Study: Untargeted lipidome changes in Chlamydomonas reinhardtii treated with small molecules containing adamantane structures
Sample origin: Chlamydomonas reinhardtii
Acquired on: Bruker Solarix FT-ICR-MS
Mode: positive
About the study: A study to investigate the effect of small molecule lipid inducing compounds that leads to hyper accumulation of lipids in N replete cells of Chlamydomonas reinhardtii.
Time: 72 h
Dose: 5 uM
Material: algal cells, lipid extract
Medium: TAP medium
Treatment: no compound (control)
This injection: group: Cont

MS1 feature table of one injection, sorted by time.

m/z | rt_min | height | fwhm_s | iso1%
748.487 | 29.99 | 3.4e6 | 25 | -
1928.049 | 30.03 | 4.4e6 | 25 | -
648.055 | 30.03 | 2.1e6 | 3 | -
1923.880 | 30.04 | 3.1e6 | 17 | -
734.553 | 30.06 | 4.3e6 | 5 | -
734.536 | 30.07 | 4.2e6 | 5 | -
711.580 | 30.09 | 2.5e6 | 5 | -
648.524 | 30.12 | 2.3e6 | 3 | -
648.006 | 30.14 | 1.9e6 | 3 | -
647.515 | 30.15 | 2.2e6 | 3 | -
794.612 | 30.17 | 2.5e6 | 3 | -
734.551 | 30.19 | 4.3e6 | 13 | -
821.618 | 30.19 | 2.0e6 | 7 | 56
1940.542 | 30.24 | 4.6e6 | 7 | -
735.555 | 30.32 | 2.2e6 | 7 | -
794.611 | 30.34 | 2.5e6 | 6 | -
1932.162 | 30.35 | 5.5e6 | 9 | -
763.584 | 30.36 | 4.0e6 | 27 | -
748.487 | 30.36 | 3.4e6 | 7 | 53
1944.774 | 30.37 | 2.8e6 | 5 | -
711.580 | 30.42 | 1.9e6 | 18 | -
738.570 | 30.43 | 3.0e6 | 33 | -
1928.000 | 30.47 | 4.2e6 | 5 | -
1944.729 | 30.47 | 2.9e6 | 5 | -
738.558 | 30.48 | 3.0e6 | 5 | 21
648.457 | 30.48 | 1.9e6 | 5 | -
1932.108 | 30.52 | 5.6e6 | 3 | -
748.495 | 30.52 | 3.2e6 | 90 | 58
795.633 | 30.52 | 2.5e6 | 5 | -
1944.683 | 30.54 | 2.9e6 | 3 | -
788.592 | 30.56 | 2.3e6 | 3 | -
710.575 | 30.57 | 3.5e6 | 39 | -
647.928 | 30.67 | 2.1e6 | 6 | -
711.531 | 30.72 | 2.4e6 | 27 | -
1936.322 | 30.75 | 6.2e6 | 27 | -
1944.723 | 30.83 | 3.0e6 | 27 | -
764.580 | 30.84 | 2.1e6 | 23 | -
749.497 | 30.94 | 2.1e6 | 82 | -
1932.149 | 30.96 | 5.5e6 | 27 | -
748.462 | 30.99 | 2.1e6 | 12 | -
763.576 | 31.01 | 5.8e6 | 99 | -
647.932 | 31.01 | 2.2e6 | 7 | -
1936.288 | 31.04 | 6.2e6 | 22 | -
1927.955 | 31.07 | 4.3e6 | 21 | -
762.493 | 31.08 | 7.0e6 | 130 | -
762.542 | 31.08 | 7.0e6 | 120 | -
1927.994 | 31.08 | 4.2e6 | 27 | -
381.281 | 31.08 | 3.6e6 | 118 | -
1940.479 | 31.09 | 4.7e6 | 22 | -
647.879 | 31.09 | 2.5e6 | 5 | -
647.411 | 31.09 | 2.0e6 | 5 | -
763.496 | 31.13 | 3.5e6 | 124 | -
762.573 | 31.15 | 1.1e7 | 127 | -
647.965 | 31.15 | 2.5e6 | 3 | -
648.432 | 31.15 | 2.0e6 | 5 | -
763.602 | 31.19 | 4.3e6 | 13 | -
1944.681 | 31.21 | 3.0e6 | 17 | -
763.545 | 31.23 | 3.7e6 | 98 | -
710.546 | 31.23 | 3.0e6 | 6 | -
1936.254 | 31.25 | 6.2e6 | 6 | -
1932.082 | 31.30 | 5.5e6 | 6 | -
736.587 | 31.32 | 5.0e6 | 5 | -
710.528 | 31.32 | 2.9e6 | 19 | -
648.117 | 31.37 | 2.3e6 | 3 | -
764.581 | 31.37 | 2.0e6 | 57 | -
710.549 | 31.38 | 2.6e6 | 35 | -
1927.967 | 31.41 | 4.1e6 | 7 | -
748.463 | 31.41 | 2.0e6 | 36 | -
648.520 | 31.42 | 2.0e6 | 4 | -
1923.832 | 31.45 | 2.9e6 | 6 | -
648.052 | 31.45 | 2.4e6 | 5 | -
1927.922 | 31.52 | 4.1e6 | 5 | -
648.070 | 31.54 | 1.9e6 | 3 | -
736.561 | 31.57 | 6.0e6 | 38 | -
648.011 | 31.57 | 2.3e6 | 6 | -
1923.794 | 31.61 | 2.9e6 | 25 | -
763.602 | 31.69 | 3.6e6 | 5 | -
763.546 | 31.75 | 2.9e6 | 15 | -
1940.447 | 31.77 | 4.7e6 | 25 | -
734.537 | 31.77 | 2.0e6 | 7 | -
737.535 | 31.79 | 2.4e6 | 36 | -
734.517 | 31.81 | 1.9e6 | 17 | -
736.532 | 31.87 | 4.0e6 | 29 | -
1927.931 | 31.88 | 4.2e6 | 20 | -
1944.657 | 31.88 | 3.0e6 | 20 | -
1936.302 | 31.91 | 6.0e6 | 5 | -
1940.491 | 31.91 | 4.6e6 | 5 | -
1932.129 | 31.93 | 5.4e6 | 5 | -
748.496 | 31.95 | 2.7e6 | 6 | -
648.255 | 31.95 | 2.4e6 | 3 | -
763.546 | 31.97 | 2.9e6 | 37 | -
734.545 | 31.98 | 2.1e6 | 35 | -
763.601 | 32.00 | 3.1e6 | 17 | 32
648.155 | 32.02 | 2.3e6 | 3 | -
1927.906 | 32.07 | 4.2e6 | 9 | -
763.576 | 32.08 | 3.0e6 | 49 | 40
647.647 | 32.11 | 2.2e6 | 10 | -
1940.429 | 32.12 | 4.6e6 | 9 | -
748.463 | 32.22 | 2.0e6 | 156 | -
648.062 | 32.23 | 2.1e6 | 5 | -
748.492 | 32.24 | 3.1e6 | 104 | -
1936.261 | 32.27 | 6.1e6 | 18 | -
1927.935 | 32.27 | 4.3e6 | 18 | -
762.543 | 32.27 | 3.7e6 | 6 | -
762.597 | 32.31 | 4.1e6 | 45 | -
1944.653 | 32.31 | 2.9e6 | 25 | -
1923.806 | 32.33 | 2.9e6 | 9 | -
648.109 | 32.38 | 2.6e6 | 5 | -
762.542 | 32.49 | 3.1e6 | 43 | -
762.572 | 32.50 | 4.3e6 | 41 | -
648.003 | 32.51 | 1.9e6 | 7 | -
1936.294 | 32.56 | 6.1e6 | 28 | -
1923.828 | 32.58 | 3.2e6 | 29 | -
1944.693 | 32.58 | 3.0e6 | 29 | -
648.035 | 32.61 | 1.9e6 | 5 | -
734.547 | 32.64 | 1.9e6 | 35 | -
736.559 | 32.69 | 3.0e6 | 16 | -
1944.653 | 32.70 | 3.0e6 | 7 | -
1927.967 | 32.82 | 4.2e6 | 28 | -
1932.138 | 32.84 | 5.5e6 | 7 | -
1940.495 | 32.95 | 4.7e6 | 17 | -
1932.122 | 32.98 | 5.5e6 | 40 | -
1923.841 | 33.11 | 3.0e6 | 33 | -
1940.501 | 33.15 | 4.7e6 | 15 | -
648.035 | 33.19 | 2.7e6 | 5 | 75
736.560 | 33.19 | 2.4e6 | 35 | -
1927.979 | 33.21 | 4.2e6 | 15 | -
648.070 | 33.21 | 2.4e6 | 4 | -
748.498 | 33.24 | 2.5e6 | 5 | -
734.544 | 33.25 | 2.1e6 | 119 | -
1932.135 | 33.30 | 5.4e6 | 15 | -
648.202 | 33.33 | 2.1e6 | 5 | -
1932.091 | 33.40 | 5.5e6 | 4 | -
1940.457 | 33.43 | 4.8e6 | 4 | -
1927.936 | 33.44 | 4.3e6 | 4 | -
1932.125 | 33.52 | 5.4e6 | 8 | -
788.843 | 33.52 | 2.3e6 | 7 | -
1944.696 | 33.60 | 2.9e6 | 10 | -
1932.109 | 33.66 | 5.5e6 | 7 | -
1927.952 | 33.66 | 4.4e6 | 7 | -
1923.814 | 33.66 | 2.8e6 | 7 | -
1927.981 | 33.69 | 4.3e6 | 31 | -
1940.476 | 33.70 | 4.7e6 | 7 | -
1923.849 | 33.71 | 2.9e6 | 25 | -
1944.721 | 33.75 | 2.9e6 | 22 | -
647.641 | 33.79 | 2.6e6 | 8 | -
647.171 | 33.79 | 2.0e6 | 9 | -
748.492 | 33.84 | 2.3e6 | 11 | -
647.694 | 33.85 | 2.6e6 | 5 | -
647.227 | 33.85 | 2.1e6 | 6 | 32
1936.316 | 33.93 | 6.0e6 | 27 | -
1940.509 | 33.95 | 4.7e6 | 29 | -
1932.155 | 33.97 | 5.3e6 | 5 | -
748.491 | 33.97 | 2.2e6 | 12 | 63
1940.469 | 34.11 | 4.7e6 | 4 | -
1927.996 | 34.20 | 4.2e6 | 3 | -
1944.731 | 34.22 | 2.8e6 | 3 | -
748.487 | 34.24 | 2.0e6 | 12 | -
1927.950 | 34.25 | 4.2e6 | 10 | -
647.506 | 34.31 | 2.4e6 | 5 | -
1923.812 | 34.37 | 2.9e6 | 10 | -
1932.105 | 34.40 | 5.4e6 | 10 | -
647.624 | 34.45 | 2.5e6 | 9 | -
648.094 | 34.45 | 2.1e6 | 8 | -
647.564 | 34.48 | 2.2e6 | 6 | -
1940.513 | 34.54 | 4.7e6 | 32 | -
1944.725 | 34.64 | 2.9e6 | 31 | -
647.803 | 34.68 | 2.0e6 | 4 | -
1923.851 | 34.72 | 2.9e6 | 32 | -
648.178 | 34.76 | 2.2e6 | 17 | -
647.237 | 34.76 | 2.1e6 | 7 | -
1927.989 | 34.85 | 4.2e6 | 32 | -
748.493 | 34.89 | 2.2e6 | 84 | -
1936.312 | 34.92 | 6.1e6 | 43 | -
1932.146 | 34.93 | 5.4e6 | 32 | -
739.604 | 34.94 | 2.9e6 | 5 | -
1927.974 | 34.99 | 4.3e6 | 11 | -
647.799 | 35.08 | 2.8e6 | 5 | 61
647.672 | 35.10 | 2.3e6 | 6 | -
647.697 | 35.16 | 2.0e6 | 8 | -
1936.340 | 35.23 | 5.9e6 | 10 | -
764.556 | 35.27 | 2.2e6 | 44 | -
647.700 | 35.28 | 2.4e6 | 5 | -
1932.156 | 35.39 | 5.4e6 | 32 | -
1944.730 | 35.46 | 3.0e6 | 27 | -
764.613 | 35.47 | 2.8e6 | 5 | -
1928.004 | 35.53 | 4.1e6 | 7 | -
740.582 | 35.57 | 2.9e6 | 28 | -
1923.869 | 35.57 | 2.8e6 | 7 | -
1936.306 | 35.60 | 6.0e6 | 5 | -
1940.498 | 35.60 | 4.8e6 | 5 | -
1936.328 | 35.61 | 6.0e6 | 9 | -
764.556 | 35.67 | 2.0e6 | 107 | -
764.613 | 35.69 | 2.8e6 | 11 | -
1923.863 | 35.71 | 2.8e6 | 4 | -
647.614 | 35.71 | 2.6e6 | 6 | -
647.145 | 35.71 | 2.0e6 | 5 | -
1936.348 | 35.73 | 6.1e6 | 38 | -
1923.877 | 35.83 | 2.9e6 | 7 | -
797.626 | 35.83 | 2.0e6 | 63 | -
1932.174 | 35.84 | 5.5e6 | 40 | -
1928.018 | 35.84 | 4.3e6 | 38 | -
764.508 | 35.88 | 2.3e6 | 146 | -
647.674 | 35.89 | 2.7e6 | 4 | -
648.142 | 35.89 | 2.1e6 | 3 | -
647.207 | 35.89 | 2.0e6 | 4 | -
369.283 | 35.92 | 7.7e6 | 133 | -
647.649 | 35.92 | 2.2e6 | 4 | -
764.587 | 35.96 | 3.9e6 | 137 | 58
796.649 | 35.96 | 3.2e6 | 12 | -
764.613 | 36.00 | 2.9e6 | 4 | -
369.300 | 36.00 | 2.3e6 | 128 | 52
369.295 | 36.01 | 2.1e6 | 5 | -
740.581 | 36.02 | 3.5e6 | 43 | -
739.504 | 36.08 | 7.0e6 | 130 | -
796.534 | 36.10 | 2.3e6 | 130 | -
796.582 | 36.11 | 2.1e6 | 69 | -
738.462 | 36.11 | 2.1e6 | 149 | -
646.850 | 36.14 | 2.2e6 | 6 | -
647.315 | 36.15 | 2.6e6 | 7 | -
647.785 | 36.15 | 2.3e6 | 7 | -
369.784 | 36.17 | 3.6e6 | 135 | -
1923.899 | 36.18 | 2.7e6 | 10 | -
796.623 | 36.20 | 4.4e6 | 56 | -
740.580 | 36.30 | 3.2e6 | 61 | -
1936.338 | 36.32 | 6.2e6 | 7 | -
1940.540 | 36.32 | 4.8e6 | 40 | -
1923.878 | 36.32 | 3.0e6 | 25 | -
764.613 | 36.40 | 2.6e6 | 16 | -
748.493 | 36.48 | 2.2e6 | 126 | 58
1932.216 | 36.49 | 5.6e6 | 15 | -
1944.793 | 36.49 | 2.9e6 | 15 | -
647.438 | 36.50 | 2.7e6 | 5 | -
1936.390 | 36.52 | 5.9e6 | 15 | -
1928.060 | 36.52 | 4.3e6 | 15 | -
1923.922 | 36.55 | 3.2e6 | 15 | -
647.850 | 36.55 | 2.2e6 | 5 | -
738.602 | 36.62 | 1.1e7 | 7 | -
712.542 | 36.65 | 2.6e6 | 12 | -
647.475 | 36.68 | 1.9e6 | 3 | -
1940.555 | 36.69 | 4.6e6 | 13 | -
1928.043 | 36.70 | 4.4e6 | 18 | -
1932.187 | 36.71 | 5.4e6 | 13 | -
1944.771 | 36.72 | 3.1e6 | 19 | -
1936.371 | 36.79 | 6.1e6 | 18 | -
1932.215 | 36.83 | 5.4e6 | 9 | -
1923.905 | 36.83 | 3.0e6 | 15 | -
647.273 | 36.84 | 2.2e6 | 3 | -
739.605 | 36.86 | 5.4e6 | 13 | -
1932.182 | 36.93 | 5.4e6 | 3 | -
1940.568 | 36.98 | 4.5e6 | 3 | -
1928.047 | 36.98 | 3.9e6 | 3 | -
1944.777 | 36.98 | 2.9e6 | 3 | -
1923.909 | 37.00 | 2.8e6 | 3 | -
1928.041 | 37.07 | 4.2e6 | 16 | -
1932.192 | 37.08 | 5.4e6 | 14 | -
738.601 | 37.09 | 8.6e6 | 8 | -
647.521 | 37.10 | 2.7e6 | 6 | -
647.054 | 37.10 | 2.2e6 | 4 | -
1936.366 | 37.11 | 6.0e6 | 14 | -
739.549 | 37.17 | 4.6e6 | 49 | -
1940.557 | 37.18 | 4.6e6 | 14 | -
647.026 | 37.20 | 2.4e6 | 4 | -
739.605 | 37.21 | 3.9e6 | 8 | -
712.494 | 37.21 | 2.3e6 | 139 | 46
712.565 | 37.23 | 4.3e6 | 96 | -
647.423 | 37.25 | 2.1e6 | 5 | -
738.601 | 37.26 | 7.6e6 | 5 | -
712.537 | 37.36 | 2.9e6 | 4 | -
1928.032 | 37.37 | 4.2e6 | 7 | -
1940.553 | 37.39 | 4.4e6 | 7 | -
1923.887 | 37.39 | 2.8e6 | 11 | -
647.199 | 37.39 | 2.0e6 | 5 | -
1932.187 | 37.42 | 5.3e6 | 7 | -
647.249 | 37.44 | 2.4e6 | 5 | -
712.589 | 37.50 | 2.5e6 | 140 | -
646.752 | 37.52 | 2.2e6 | 5 | -
647.687 | 37.52 | 2.2e6 | 5 | -
1923.861 | 37.55 | 2.9e6 | 11 | -
1923.835 | 37.56 | 3.1e6 | 11 | -
1927.966 | 37.58 | 4.4e6 | 7 | -
1927.995 | 37.59 | 4.2e6 | 13 | -
1944.727 | 37.60 | 3.0e6 | 13 | -
1932.122 | 37.61 | 5.5e6 | 7 | -
647.659 | 37.61 | 1.9e6 | 4 | -
1932.135 | 37.62 | 5.5e6 | 62 | -
1936.330 | 37.66 | 5.9e6 | 11 | -
647.212 | 37.70 | 2.5e6 | 9 | -
647.682 | 37.70 | 2.1e6 | 6 | -
646.746 | 37.70 | 1.9e6 | 7 | -
748.489 | 37.71 | 2.0e6 | 14 | 53
739.604 | 37.72 | 3.0e6 | 37 | -
1923.856 | 37.74 | 2.9e6 | 15 | -
1936.326 | 37.78 | 6.0e6 | 16 | -
1944.710 | 37.80 | 3.0e6 | 48 | -
647.443 | 37.81 | 2.1e6 | 7 | -
1944.693 | 37.85 | 3.0e6 | 8 | -
1936.292 | 37.87 | 6.0e6 | 8 | -
1932.114 | 37.87 | 5.5e6 | 8 | -
1923.820 | 37.87 | 2.8e6 | 8 | -
647.296 | 37.88 | 1.9e6 | 4 | -
1940.521 | 37.89 | 4.7e6 | 29 | -
739.578 | 37.91 | 3.2e6 | 15 | -
1927.988 | 37.95 | 4.2e6 | 22 | -
712.562 | 37.97 | 2.7e6 | 63 | 49
1923.833 | 38.07 | 2.9e6 | 7 | -
739.575 | 38.17 | 2.7e6 | 16 | -
738.601 | 38.18 | 4.1e6 | 31 | -
647.039 | 38.19 | 2.0e6 | 5 | -
1936.296 | 38.23 | 5.9e6 | 22 | -
748.491 | 38.27 | 2.0e6 | 83 | -
1923.825 | 38.29 | 2.9e6 | 22 | -
646.986 | 38.31 | 2.5e6 | 7 | -
646.519 | 38.31 | 2.0e6 | 3 | -
739.580 | 38.39 | 2.4e6 | 28 | -
1927.964 | 38.50 | 4.3e6 | 22 | -
1927.932 | 38.63 | 4.2e6 | 11 | -
1944.668 | 38.67 | 3.0e6 | 11 | -
1940.436 | 38.70 | 4.7e6 | 12 | -
646.991 | 38.70 | 2.4e6 | 5 | -
646.525 | 38.70 | 2.0e6 | 5 | -
646.467 | 38.71 | 1.9e6 | 8 | -
1932.086 | 38.73 | 5.3e6 | 25 | -
1936.256 | 38.82 | 6.0e6 | 19 | -
738.601 | 38.82 | 2.3e6 | 53 | -
1923.782 | 38.90 | 2.9e6 | 23 | -
1936.289 | 38.97 | 5.8e6 | 5 | -
1927.948 | 38.99 | 4.4e6 | 19 | -
1936.260 | 39.00 | 5.9e6 | 9 | -
1923.811 | 39.01 | 2.7e6 | 14 | -
1932.110 | 39.07 | 5.3e6 | 7 | -
738.574 | 39.13 | 3.1e6 | 19 | 43
1936.260 | 39.15 | 5.9e6 | 7 | -
1940.451 | 39.15 | 4.7e6 | 7 | -
1932.085 | 39.19 | 5.6e6 | 7 | -
1927.927 | 39.19 | 4.2e6 | 6 | -
1923.789 | 39.19 | 2.9e6 | 7 | -
1936.304 | 39.24 | 6.0e6 | 17 | -
1944.699 | 39.24 | 3.0e6 | 27 | -
646.918 | 39.27 | 2.4e6 | 7 | -
646.451 | 39.27 | 2.0e6 | 3 | -
1923.833 | 39.35 | 2.9e6 | 23 | -
1932.129 | 39.36 | 5.5e6 | 23 | -
1927.978 | 39.36 | 4.3e6 | 15 | -
1940.490 | 39.51 | 4.7e6 | 35 | -
646.823 | 39.51 | 2.2e6 | 5 | -
1932.153 | 39.59 | 5.4e6 | 9 | -
1944.732 | 39.59 | 2.9e6 | 9 | -
1927.998 | 39.60 | 4.1e6 | 9 | -
646.395 | 39.62 | 1.9e6 | 6 | -
1923.859 | 39.63 | 2.8e6 | 9 | -
1940.488 | 39.69 | 4.7e6 | 15 | -
1923.827 | 39.73 | 2.9e6 | 15 | -
1932.121 | 39.75 | 5.4e6 | 15 | -
1944.706 | 39.79 | 2.9e6 | 13 | -
1936.296 | 39.81 | 5.9e6 | 15 | -
646.812 | 39.85 | 2.6e6 | 6 | -
1940.450 | 39.87 | 4.6e6 | 7 | -
1936.257 | 39.89 | 6.1e6 | 7 | -
1944.661 | 39.91 | 2.9e6 | 7 | -
1923.788 | 39.93 | 2.9e6 | 7 | -
1932.122 | 39.97 | 5.6e6 | 9 | -
1940.488 | 39.97 | 4.6e6 | 9 | -
1927.965 | 39.97 | 4.3e6 | 9 | -
1936.296 | 40.00 | 6.0e6 | 9 | -
1944.699 | 40.02 | 2.9e6 | 20 | -
1923.829 | 40.09 | 2.9e6 | 9 | -
646.968 | 40.13 | 2.0e6 | 5 | -
1932.123 | 40.19 | 5.5e6 | 8 | -
1932.156 | 40.20 | 5.4e6 | 14 | -
1936.296 | 40.21 | 6.2e6 | 8 | -
1940.487 | 40.21 | 4.7e6 | 8 | -
1927.968 | 40.21 | 4.3e6 | 8 | -
1923.830 | 40.21 | 3.0e6 | 8 | -
646.984 | 40.22 | 2.6e6 | 3 | 72
646.518 | 40.22 | 2.1e6 | 8 | -
1944.733 | 40.25 | 2.8e6 | 14 | -
646.942 | 40.26 | 2.6e6 | 13 | -
646.913 | 40.30 | 2.5e6 | 8 | -
647.376 | 40.32 | 2.1e6 | 5 | -
646.444 | 40.33 | 1.9e6 | 6 | -
1928.029 | 40.35 | 4.2e6 | 8 | -
1932.185 | 40.36 | 5.3e6 | 8 | -
1944.757 | 40.38 | 2.9e6 | 7 | -
1940.549 | 40.42 | 4.6e6 | 7 | -
646.384 | 40.43 | 2.9e6 | 9 | -
645.917 | 40.43 | 2.3e6 | 5 | 45
646.408 | 40.48 | 2.5e6 | 3 | -
1944.739 | 40.55 | 2.8e6 | 15 | -
646.476 | 40.55 | 1.9e6 | 6 | -
1940.530 | 40.57 | 4.6e6 | 17 | -
1936.339 | 40.67 | 5.9e6 | 18 | -
1932.147 | 40.77 | 5.4e6 | 3 | -
1923.872 | 40.77 | 3.0e6 | 13 | -
1936.343 | 40.86 | 6.0e6 | 20 | -
1944.743 | 40.86 | 2.9e6 | 20 | -
1928.016 | 40.95 | 4.2e6 | 32 | -
1940.536 | 40.97 | 4.7e6 | 20 | -
646.392 | 40.97 | 1.9e6 | 3 | -
646.499 | 41.02 | 2.5e6 | 6 | -
